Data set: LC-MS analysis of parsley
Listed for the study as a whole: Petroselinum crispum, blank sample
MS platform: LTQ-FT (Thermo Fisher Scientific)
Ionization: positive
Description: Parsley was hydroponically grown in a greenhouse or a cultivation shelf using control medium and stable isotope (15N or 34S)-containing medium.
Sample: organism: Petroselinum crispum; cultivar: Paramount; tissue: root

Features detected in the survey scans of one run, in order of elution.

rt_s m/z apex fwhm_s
4431 610.2790 3.2e4 15
4431 596.2619 1.9e4 19
4440 632.2995 1.2e5 19
4440 1124.1179 2.4e4 84
4444 730.3707 2.9e4 29
4444 366.2087 2.5e4 21
4448 243.1739 8.5e4 25
4448 275.1462 5.9e4 16
4448 366.1843 5.6e4 20
4448 391.2824 1.8e4 55
4450 389.2426 1.7e5 20
4450 331.2374 1.1e5 20
4450 429.2349 1.1e5 25
4450 445.2085 8.7e4 25
4450 851.4545 8.5e4 16
4450 425.2639 3.3e4 16
4450 375.2265 2.8e4 30
4450 320.2217 2.6e4 13
4450 217.0490 1.6e4 85
4453 363.2634 5.7e4 20
4453 393.2387 3.4e4 25
4457 467.2739 3.5e4 43
4460 249.2057 1.9e4 140
4466 345.2167 7.7e4 21
4470 700.3593 4.2e4 19
4474 956.3488 6.4e4 19
4474 775.4590 2.1e4 21
4478 397.2214 1.6e4 16
4481 651.4358 8.6e4 16
4481 620.2625 4.3e4 20
4484 750.2025 2.6e4 16
4484 276.1957 1.2e4 17
4487 397.1883 1.5e5 25
4487 734.4836 1.1e5 17
4487 300.1956 8.8e4 25
4487 342.2056 7.5e4 21
4487 272.2006 3.9e4 21
4487 722.4208 2.4e4 20
4490 713.2586 6.6e4 21
4490 476.2767 4.8e4 21
